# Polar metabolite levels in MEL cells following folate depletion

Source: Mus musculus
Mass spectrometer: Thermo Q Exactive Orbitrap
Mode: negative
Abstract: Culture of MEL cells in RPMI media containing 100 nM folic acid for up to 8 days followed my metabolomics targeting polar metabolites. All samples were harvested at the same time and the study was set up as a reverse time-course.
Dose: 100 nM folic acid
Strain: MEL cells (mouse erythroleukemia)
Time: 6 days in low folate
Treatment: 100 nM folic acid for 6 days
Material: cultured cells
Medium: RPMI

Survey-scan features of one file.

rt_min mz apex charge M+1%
9.92 94.981 6.2e6 - -
9.92 146.051 2.9e6 - -
9.92 168.028 2.5e6 - -
9.92 344.061 2.2e6 1 11
9.92 145.999 1.1e6 - -
9.92 201.022 9.0e5 - -
9.92 174.041 8.1e5 - -
9.92 146.106 6.3e5 - -
9.92 152.012 5.3e5 - -
9.92 315.070 5.2e5 - -
9.95 175.041 5.0e5 - -
9.95 186.026 5.0e5 - -
9.99 278.089 1.8e6 - -
9.99 267.073 1.2e6 - -
9.99 278.999 1.2e6 - -
9.99 84.009 6.8e5 - -
10.03 89.025 1.0e6 - -
10.03 308.063 9.5e5 - -
10.07 132.031 7.2e7 1 4
10.07 375.039 3.6e6 1 15
10.07 137.041 2.2e6 - -
10.07 330.045 1.0e6 - -
10.07 88.041 8.2e5 - -
10.11 154.013 1.2e6 - -
10.11 229.012 7.0e5 - -
10.14 426.023 6.0e6 1 11
10.14 346.057 6.8e5 - -
10.16 513.089 5.6e5 1 16
10.18 337.057 6.9e6 1 10
10.18 117.020 1.4e6 - -
10.18 487.102 5.1e5 1 18
10.26 313.045 9.1e5 - -
10.30 606.076 1.9e7 1 20
10.30 302.534 6.0e6 2 20
10.33 117.020 4.0e6 1 6
10.33 345.024 2.3e6 1 10
10.33 613.144 1.6e6 1 17
10.33 393.049 1.3e6 - -
10.33 628.061 6.2e5 1 13
10.33 386.067 5.9e5 - -
10.33 218.031 5.8e5 - -
10.33 369.058 5.8e5 - -
10.37 168.991 2.1e6 - -
10.37 87.009 2.0e6 - -
10.37 361.019 1.1e6 1 10
10.41 258.039 3.2e6 1 7
10.41 128.036 1.9e6 - -
10.45 367.053 1.8e7 1 13
10.45 94.981 7.1e6 - -
10.45 385.064 4.0e6 - -
10.49 100.986 1.0e6 - -
10.52 347.041 1.2e6 1 12
10.56 101.025 2.4e6 1 5
10.56 99.009 1.4e6 1 4
10.60 191.020 3.3e7 1 7
10.60 147.030 2.0e7 1 6
10.60 129.020 1.5e7 1 6
10.60 209.031 4.9e6 1 7
10.60 145.015 4.4e6 1 6
10.60 383.048 3.3e6 1 14
10.60 87.009 3.1e6 1 3
10.60 401.059 2.0e6 1 15
10.60 165.041 1.1e6 - -
10.60 152.981 6.3e5 - -
10.60 419.069 5.5e5 1 16
10.68 391.034 2.7e6 1 16
10.68 229.012 1.2e6 - -
10.68 390.038 6.8e5 - -
10.72 409.044 2.8e6 1 15
10.72 427.055 9.4e5 1 15
10.72 408.048 6.7e5 - -
10.76 407.029 9.5e5 1 17
10.76 425.039 7.0e5 1 15
10.79 194.947 2.7e6 - -
10.79 288.997 1.3e6 1 8
10.83 96.970 1.8e7 - -
10.83 333.060 2.8e6 1 10
10.83 78.959 1.5e6 - -
10.83 176.936 1.4e6 - -
10.83 84.009 7.6e5 - -
10.87 333.028 1.4e6 1 13
10.87 351.039 1.1e6 1 10
10.87 357.001 5.5e5 - -
10.87 133.009 5.0e5 - -
10.91 133.015 1.1e8 1 5
10.91 115.004 7.9e6 1 4
10.91 275.022 3.6e6 1 9
10.91 309.047 1.1e6 1 14
10.91 349.023 9.5e5 1 13
10.91 274.026 8.8e5 - -
10.95 259.023 4.5e6 1 8
10.95 317.033 1.8e6 1 15
10.95 316.037 5.2e5 - -
10.99 179.057 7.2e6 1 6
10.99 289.034 1.8e6 1 9
10.99 128.036 1.1e6 - -
10.99 90.972 8.8e5 - -
11.02 236.989 5.6e5 - -
11.06 129.020 2.9e6 - -
11.06 625.938 1.1e6 1 27
